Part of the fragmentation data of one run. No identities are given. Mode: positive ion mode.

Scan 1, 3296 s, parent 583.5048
+++ (>30%) at m/z 173.1777, 199.1893, 261.2211, 279.2628, 413.7039, 421.9203, 493.5663, 509.5035, 527.4548, 565.7264.
++ (5-30%) at m/z 165.1354, 227.1929, 255.2990, 451.3720.

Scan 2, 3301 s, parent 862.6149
+++ (>30%) at m/z 184.1237.
++ (5-30%) at m/z 185.0442, 620.6937, 651.7380, 655.6516, 677.8514, 680.8174, 757.6837, 775.7131, 782.6989, 844.7678.
+ (<5%) at m/z 569.8932, 602.7207, 764.6664.

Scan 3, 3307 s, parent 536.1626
+++ (>30%) at m/z 149.0446, 281.0505, 299.0610, 415.0357.
++ (5-30%) at m/z 167.0551, 221.0839, 223.0630, 239.0944, 326.9647, 341.0169, 344.9757, 359.0278.
+ (<5%) at m/z 147.0654, 225.0424, 355.0692, 503.1066.

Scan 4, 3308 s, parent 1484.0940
+++ (>30%) at m/z 551.5792, 748.6423, 760.6995.
++ (5-30%) at m/z 693.6499, 734.6266, 735.6370, 736.7842, 749.7401, 750.5092, 792.5404, 1073.6062, 1231.9161, 1465.8190.
+ (<5%) at m/z 692.7513, 723.4705, 763.7269, 783.7491, 917.7446.

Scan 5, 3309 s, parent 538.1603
+++ (>30%) at m/z 149.0445, 281.0504, 282.0508, 283.0476, 299.0608, 300.0616, 301.0580, 346.9731, 417.0336.
++ (5-30%) at m/z 150.0432, 151.0413, 167.0551, 221.0837, 223.0644, 343.0147, 344.9753, 361.0250, 416.0359.

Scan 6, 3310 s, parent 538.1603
+++ (>30%) at m/z 505.1475, 521.0835.
++ (5-30%) at m/z 281.0332, 283.0180.
+ (<5%) at m/z 282.0247.

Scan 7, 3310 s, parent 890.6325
+++ (>30%) at m/z 705.6698, 749.6575, 808.5897, 847.6230.
++ (5-30%) at m/z 292.1259, 530.5751, 603.5347, 604.7797, 651.6178, 792.8403, 872.7552.
+ (<5%) at m/z 395.3433, 505.3809, 544.4446, 706.7706, 714.5823, 788.6219, 810.4761.

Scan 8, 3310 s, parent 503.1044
+++ (>30%) at m/z 149.0446, 281.0504, 299.0611, 344.9756.
++ (5-30%) at m/z 167.0551, 221.0838, 239.0939, 326.9647, 341.0168, 359.0275, 415.0357.
+ (<5%) at m/z 147.0651.

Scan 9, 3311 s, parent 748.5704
+++ (>30%) at m/z 184.0959, 625.6495.
++ (5-30%) at m/z 364.3479, 579.5245.
+ (<5%) at m/z 510.5204, 565.6656, 578.5361, 650.6035.

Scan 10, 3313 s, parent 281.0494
+++ (>30%) at m/z 245.2261, 263.2522.
++ (5-30%) at m/z 179.1705, 264.2336.
+ (<5%) at m/z 124.1435, 128.0924, 133.0114, 136.1652, 137.0777, 147.1773, 265.2331, 267.1524.

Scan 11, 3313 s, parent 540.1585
+++ (>30%) at m/z 149.0445, 151.0411, 283.0476, 301.0580, 302.0588, 303.0553, 419.0319.
++ (5-30%) at m/z 150.0433, 281.0505, 282.0505, 284.0482, 285.0450, 299.0605, 300.0617, 346.9727, 348.9708, 417.0338, 418.0338.

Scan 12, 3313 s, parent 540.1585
+++ (>30%) at m/z 507.1429, 523.1069.
++ (5-30%) at m/z 283.0274.
+ (<5%) at m/z 281.0986, 281.9902, 284.0904, 285.0517.

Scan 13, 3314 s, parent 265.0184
+++ (>30%) at m/z 265.0194.
+ (<5%) at m/z 95.0854, 97.1012, 109.1013, 121.1017, 135.1167, 222.9767, 247.2413, 248.9882, 249.9949, 254.9631.

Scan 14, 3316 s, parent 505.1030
+++ (>30%) at m/z 149.0444, 283.0473, 299.0608, 301.0579, 346.9731.
++ (5-30%) at m/z 150.0435, 151.0411, 167.0551, 221.0837, 223.0811, 281.0502, 282.0500, 300.0604, 328.9625, 344.9724, 345.9774, 361.0249, 417.0341.

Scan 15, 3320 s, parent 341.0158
+++ (>30%) at m/z 325.0144, 326.0556.
+ (<5%) at m/z 323.2788, 327.1575.

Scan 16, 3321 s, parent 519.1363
+++ (>30%) at m/z 149.0444, 281.0500, 299.0608, 344.9745.
++ (5-30%) at m/z 167.0551, 221.0829, 223.0621, 225.0427, 326.9642, 341.0137, 359.0263, 415.0338.
+ (<5%) at m/z 147.0648, 239.0936, 348.7043, 355.0720, 383.2381, 389.9203.

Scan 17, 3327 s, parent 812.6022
+++ (>30%) at m/z 184.0729, 185.0766, 186.0773.
++ (5-30%) at m/z 187.0807.
+ (<5%) at m/z 124.9995.

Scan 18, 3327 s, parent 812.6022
+++ (>30%) at m/z 184.0021, 185.0257, 186.0302, 771.6493.
++ (5-30%) at m/z 524.2998, 527.4525, 631.5977, 673.5710.
+ (<5%) at m/z 186.9638, 530.6166, 546.2715, 691.4468, 720.4379.

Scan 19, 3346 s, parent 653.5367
+++ (>30%) at m/z 341.3477, 342.3326, 343.3395.
++ (5-30%) at m/z 141.1025, 145.0324, 155.1531, 159.0746, 169.1287, 171.1402, 173.0944, 183.1310, 199.0976, 211.1547, 212.1506, 267.2509, 268.2195, 368.2746, 369.3724.

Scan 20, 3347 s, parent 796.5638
+++ (>30%) at m/z 653.6979, 654.7124, 655.6141.
++ (5-30%) at m/z 184.0964, 779.0638.
+ (<5%) at m/z 753.5312.

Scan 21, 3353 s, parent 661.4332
+++ (>30%) at m/z 493.2492, 549.3115, 605.3743.
++ (5-30%) at m/z 661.4366.
+ (<5%) at m/z 437.1863.

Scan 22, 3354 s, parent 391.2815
+++ (>30%) at m/z 139.9510, 142.0483, 293.2799, 389.2146.

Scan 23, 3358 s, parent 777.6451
+++ (>30%) at m/z 184.0655, 437.1927.
++ (5-30%) at m/z 391.3709, 417.3806, 451.4370, 493.3158, 594.6442.
+ (<5%) at m/z 259.1446, 623.5282, 760.0392.

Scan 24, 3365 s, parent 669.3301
+++ (>30%) at m/z 293.2035, 327.2323, 642.1758, 649.3101.

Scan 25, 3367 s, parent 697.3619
+++ (>30%) at m/z 573.5202, 599.6146, 679.8703.
++ (5-30%) at m/z 223.1462, 311.2772, 312.3473, 357.4361, 367.2725, 494.7000, 511.4825, 535.7567, 551.5591, 600.6964, 636.4428, 637.7077, 638.6777, 641.4152, 680.7097.

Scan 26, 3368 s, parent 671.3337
+++ (>30%) at m/z 295.3062, 297.2863, 654.2322.
++ (5-30%) at m/z 277.2818, 296.2808, 340.1159, 342.1457, 583.1248, 653.1068.
+ (<5%) at m/z 181.1770, 385.2099, 611.5477, 613.7240.

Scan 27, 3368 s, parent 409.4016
+++ (>30%) at m/z 355.3609.
++ (5-30%) at m/z 335.3335.
+ (<5%) at m/z 319.2555, 356.3920.

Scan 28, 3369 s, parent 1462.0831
+++ (>30%) at m/z 184.0726, 577.5179, 603.5336.
++ (5-30%) at m/z 98.9498, 238.9184, 265.2518, 308.2142, 588.5702, 649.7599, 902.1364, 966.1168, 1134.8212, 1212.3312, 1215.4147, 1252.8871, 1297.9065, 1403.2972, 1457.3853.

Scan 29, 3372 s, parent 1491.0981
+++ (>30%) at m/z 603.6290, 604.5791, 605.5873, 745.5245, 746.5046.
++ (5-30%) at m/z 606.7060, 718.7205, 744.4902, 747.6130, 774.5076, 855.4930, 1473.0955.
+ (<5%) at m/z 760.6213, 788.8019, 927.6384, 942.5375, 1350.3398, 1474.2145.

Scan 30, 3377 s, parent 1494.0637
+++ (>30%) at m/z 720.6326, 774.6722.
++ (5-30%) at m/z 718.6284, 719.6766, 734.6907, 775.6902, 788.7837, 957.7109.
+ (<5%) at m/z 627.6423, 721.3800, 726.6174, 733.7043, 760.8444, 768.5691, 776.6779, 789.7518, 903.7948, 1435.2452.

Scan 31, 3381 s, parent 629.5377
+++ (>30%) at m/z 341.3456, 342.3326, 343.2977.
++ (5-30%) at m/z 269.2549, 270.2524.
+ (<5%) at m/z 203.1397, 204.1643, 344.2361, 396.3205.

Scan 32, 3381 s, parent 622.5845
+++ (>30%) at m/z 510.2831.
++ (5-30%) at m/z 103.0860, 130.8243, 139.9872, 184.0723, 210.8594, 403.1699, 434.1557, 440.3626, 450.8253, 454.2229, 509.2790, 552.4002, 566.3513.

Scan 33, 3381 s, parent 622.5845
+++ (>30%) at m/z 306.1575, 410.1907, 454.2803, 566.4810.

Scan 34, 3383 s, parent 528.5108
+++ (>30%) at m/z 262.1954.
++ (5-30%) at m/z 245.2938, 309.3519.
+ (<5%) at m/z 262.8451.

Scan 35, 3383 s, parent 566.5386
+++ (>30%) at m/z 262.2501, 263.2558, 264.2573, 510.2860.
++ (5-30%) at m/z 118.8537, 214.9627, 220.0563, 226.1913, 228.0592, 228.0717, 281.2687, 415.7879.

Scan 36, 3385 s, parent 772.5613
+++ (>30%) at m/z 631.5923, 674.7261.
++ (5-30%) at m/z 342.3430, 505.1874, 629.6045, 630.5658, 729.4338.
+ (<5%) at m/z 577.4998.

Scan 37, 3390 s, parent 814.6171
+++ (>30%) at m/z 183.9886.
++ (5-30%) at m/z 185.0651, 186.0615, 673.5374, 691.5919, 771.5840.

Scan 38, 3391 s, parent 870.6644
+++ (>30%) at m/z 482.2640, 778.6017.
++ (5-30%) at m/z 529.2921.

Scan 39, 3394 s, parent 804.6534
+++ (>30%) at m/z 624.6846.
++ (5-30%) at m/z 509.6737, 582.6075, 642.6652, 745.7098, 786.5414.
+ (<5%) at m/z 209.1604, 384.1861, 596.6746, 626.7966, 627.4713, 694.0022.

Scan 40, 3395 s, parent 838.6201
+++ (>30%) at m/z 183.9883.
++ (5-30%) at m/z 184.9967, 653.5683.
+ (<5%) at m/z 186.0947, 740.6503.

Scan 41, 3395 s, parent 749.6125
+++ (>30%) at m/z 184.0729, 185.0765.
++ (5-30%) at m/z 186.0772.
+ (<5%) at m/z 124.9995.

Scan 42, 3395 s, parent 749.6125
+++ (>30%) at m/z 183.9886, 651.4860.
++ (5-30%) at m/z 185.1042, 186.0944.
+ (<5%) at m/z 365.2635, 386.3944, 464.5166, 509.4597, 510.4491, 609.4536, 649.7155, 706.6539.

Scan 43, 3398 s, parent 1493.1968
+++ (>30%) at m/z 746.6591, 747.6130.
++ (5-30%) at m/z 760.6569, 761.6521, 929.6969.
+ (<5%) at m/z 930.6923, 1433.1974.

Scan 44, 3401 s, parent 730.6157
+++ (>30%) at m/z 266.3264, 568.6158, 730.6240.
++ (5-30%) at m/z 268.3310, 269.2646, 339.3425, 465.3436, 489.4591, 545.6335, 556.6868, 601.4130, 675.2396, 695.8807, 712.6649.
+ (<5%) at m/z 310.2518, 366.4193, 566.3754, 573.2098.

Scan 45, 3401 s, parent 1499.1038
+++ (>30%) at m/z 414.4058, 746.5739, 748.6877, 749.6516, 871.7827, 1125.9531, 1330.0303, 1440.1840, 1455.9706.
++ (5-30%) at m/z 589.6613, 614.5383, 722.3646, 750.5181, 753.6787, 762.7762, 763.6543, 887.2869, 1014.2419.

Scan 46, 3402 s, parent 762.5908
+++ (>30%) at m/z 183.9862.
++ (5-30%) at m/z 185.0901, 262.2701, 405.4180, 582.5288, 584.4708, 600.6445, 762.5947.
+ (<5%) at m/z 185.9547, 264.1937, 384.1522, 510.3703, 570.5259, 590.6537, 608.6370, 621.4806, 718.1376, 744.6547.

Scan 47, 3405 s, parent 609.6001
+++ (>30%) at m/z 551.5374.
++ (5-30%) at m/z 423.4215, 537.6302, 552.2339, 591.6058, 592.4575.
+ (<5%) at m/z 269.2151, 293.2668, 299.2128, 340.1463, 355.0415, 357.1390, 510.4313, 519.5504, 521.4445, 535.4985, 564.6003, 573.8937.

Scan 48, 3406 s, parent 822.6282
+++ (>30%) at m/z 183.9537, 763.5802.
++ (5-30%) at m/z 185.0035, 639.5598, 642.6149, 660.7758, 681.6654.
+ (<5%) at m/z 186.0425, 630.8026, 637.5818, 724.7849, 804.5365.

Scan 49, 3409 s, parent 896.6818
+++ (>30%) at m/z 612.2385, 711.4421, 713.6104, 717.2773, 762.4463, 772.6692, 809.5515, 841.3000, 868.0548, 878.8352.
++ (5-30%) at m/z 279.0868, 547.2367, 592.4106, 600.2026, 623.2355, 796.6439, 824.7124, 840.3085.

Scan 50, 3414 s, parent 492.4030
+++ (>30%) at m/z 210.2665, 475.2654, 492.3966.
++ (5-30%) at m/z 257.3177, 433.5317, 474.0910, 479.1718.
+ (<5%) at m/z 151.0755.

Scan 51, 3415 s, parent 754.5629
+++ (>30%) at m/z 364.2843, 365.2423, 366.2314, 389.3262, 390.3055.
++ (5-30%) at m/z 391.3087, 613.5886, 735.5951, 736.5765.
+ (<5%) at m/z 266.2644, 267.2896.

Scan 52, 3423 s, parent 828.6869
+++ (>30%) at m/z 785.6284, 810.7655.
++ (5-30%) at m/z 184.0110, 413.2436, 414.3449, 434.3945, 500.1973, 530.1285, 610.4580, 687.6746, 733.8654, 768.4337, 769.6229, 770.6957, 786.5525, 793.1199, 811.7820.
+ (<5%) at m/z 254.1016.

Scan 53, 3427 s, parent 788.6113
+++ (>30%) at m/z 184.0467, 608.6392.
++ (5-30%) at m/z 264.2511, 478.4020, 626.7448, 729.4373, 730.3033.
+ (<5%) at m/z 496.3018, 551.1668, 610.7809, 759.0416.

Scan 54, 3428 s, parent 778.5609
+++ (>30%) at m/z 386.2837, 392.3159, 393.2929, 394.2972, 760.6078.
++ (5-30%) at m/z 385.3380, 387.2744, 389.4449, 390.3794.

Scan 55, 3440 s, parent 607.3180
+++ (>30%) at m/z 223.0511, 224.0546, 279.1137, 280.1171, 281.1198.
++ (5-30%) at m/z 147.0203, 147.1164, 148.1196, 225.0549, 241.0612, 242.0649, 297.1246, 298.1269, 299.1297, 343.0838, 344.0872, 345.0895, 607.3196.

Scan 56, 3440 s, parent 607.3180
+++ (>30%) at m/z 279.0607, 280.1249, 281.1138, 298.0984, 336.2073, 494.3051, 495.2690, 551.2395.
++ (5-30%) at m/z 223.0239, 224.0578, 241.1125, 297.1535, 299.1186, 337.2464, 345.1376, 354.3190, 401.2536, 550.3369.

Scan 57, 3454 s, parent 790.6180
+++ (>30%) at m/z 183.9842, 184.9932.
++ (5-30%) at m/z 186.0021.

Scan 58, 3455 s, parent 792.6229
+++ (>30%) at m/z 184.0730, 185.0766, 186.0773.
++ (5-30%) at m/z 187.0806.
+ (<5%) at m/z 124.9996.

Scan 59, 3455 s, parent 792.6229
+++ (>30%) at m/z 184.0467, 185.1011, 186.0468, 651.6511.
++ (5-30%) at m/z 187.1402, 507.5406, 528.4841, 655.5732, 749.6382.
+ (<5%) at m/z 452.4316, 506.5665, 526.7113, 652.4586, 653.8563, 733.6271.

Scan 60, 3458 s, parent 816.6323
+++ (>30%) at m/z 184.0520, 675.6799, 773.5955.
++ (5-30%) at m/z 185.0768, 186.0955, 199.1931, 679.5416, 693.7734.
+ (<5%) at m/z 368.1001, 550.5472, 551.3501, 673.7583.

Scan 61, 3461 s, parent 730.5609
+++ (>30%) at m/z 390.3116, 391.2935, 392.2604.
++ (5-30%) at m/z 339.3124, 340.2941, 341.2936, 589.5684, 712.6090.

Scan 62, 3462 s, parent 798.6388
+++ (>30%) at m/z 755.4830.
++ (5-30%) at m/z 414.2368, 505.2685, 616.7877, 617.6888, 618.6850, 636.7017, 657.6259, 658.3185, 675.6731, 700.4652, 739.5237, 756.5972.
+ (<5%) at m/z 532.4969, 570.5298, 615.2728, 635.5200, 655.5599.

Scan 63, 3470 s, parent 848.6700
+++ (>30%) at m/z 184.0231, 235.7929, 567.1133, 580.5225, 665.5281, 810.5978, 829.8850, 830.9515.

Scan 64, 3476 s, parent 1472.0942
+++ (>30%) at m/z 392.2678, 579.6414, 720.4861, 752.6405.
++ (5-30%) at m/z 743.6641, 970.9357.
+ (<5%) at m/z 361.1675, 364.2084, 484.7433, 580.4523, 611.7180, 721.4695, 753.3788, 768.4934, 845.6006, 1288.9865, 1331.0594.

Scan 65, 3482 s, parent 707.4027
+++ (>30%) at m/z 333.3969, 351.3218, 690.3246.
++ (5-30%) at m/z 184.0812, 322.0624, 565.6797, 587.6614, 609.6095, 688.9912.
+ (<5%) at m/z 371.0468, 441.2930, 671.6340.

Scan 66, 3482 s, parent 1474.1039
+++ (>30%) at m/z 392.3281, 579.6261, 580.6539, 581.6709, 720.7009, 721.6560, 722.6607, 752.5126, 753.6837, 754.5701.
++ (5-30%) at m/z 361.3936, 393.3587, 605.6874, 613.6545, 719.9016, 851.6477, 971.7715, 972.9747.

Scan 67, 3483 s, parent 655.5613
+++ (>30%) at m/z 371.2511, 655.5553.
++ (5-30%) at m/z 145.0076, 201.0863, 203.0782, 215.1749, 267.2884, 297.2197, 315.2212, 341.2646.
+ (<5%) at m/z 159.1012, 161.0942, 185.1059, 187.0572, 199.0735, 241.1158, 353.3100, 581.5933.

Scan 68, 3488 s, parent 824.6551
+++ (>30%) at m/z 184.0727, 264.2677.
++ (5-30%) at m/z 185.0763, 186.0776, 252.2673, 282.2769, 644.6293.
+ (<5%) at m/z 278.2846, 316.9908, 499.0813, 632.6309, 655.5513.

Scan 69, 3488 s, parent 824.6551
+++ (>30%) at m/z 644.6158, 662.7131.
++ (5-30%) at m/z 184.1097, 632.8295, 646.7158.
+ (<5%) at m/z 645.5615.

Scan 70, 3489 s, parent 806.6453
+++ (>30%) at m/z 184.0730, 262.2527, 264.2681.
++ (5-30%) at m/z 250.2524, 252.2680, 282.2786, 626.5859, 628.6018.
+ (<5%) at m/z 95.0854, 109.1010, 121.1010, 135.1166, 266.2838, 280.2630, 614.5852, 644.5967.

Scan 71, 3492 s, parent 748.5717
+++ (>30%) at m/z 607.5856.
++ (5-30%) at m/z 184.0457, 364.2104, 579.5508, 606.5978, 730.5923, 748.5614.
+ (<5%) at m/z 185.0267, 280.1682, 385.2443, 436.3370, 521.3926, 605.7308, 703.7671, 705.4734.

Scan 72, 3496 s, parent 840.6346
+++ (>30%) at m/z 184.0175, 655.6549.
++ (5-30%) at m/z 185.0802, 556.2988, 764.8707, 782.7577.
+ (<5%) at m/z 186.0549, 557.2205, 777.6273, 781.9117.

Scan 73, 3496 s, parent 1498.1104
+++ (>30%) at m/z 605.6544, 735.7210, 746.7430, 752.6368, 996.9984.
++ (5-30%) at m/z 361.3595, 392.2537, 655.6258, 734.6476, 762.7096, 763.6600, 764.7512, 769.8726, 796.7443, 1061.9603, 1437.1257, 1438.8816, 1465.8976.

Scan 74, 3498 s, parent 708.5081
+++ (>30%) at m/z 496.2675, 551.3268, 552.3302, 608.3922.
++ (5-30%) at m/z 495.2642, 607.3892, 664.4552.

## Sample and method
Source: Mus musculus
Mass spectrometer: LTQ Orbitrap Velos
Run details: material: brain cortex; method: LC-MS/MS lipidomics, positive mode, C18 150 mm; extract: MPLEx chloroform/methanol, lipid phase; time: 6 days; treatment: West Nile virus E218A mutant; strain: C57BL/6J
Project: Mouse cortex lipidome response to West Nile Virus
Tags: omics, lipidomics, WNV
Repository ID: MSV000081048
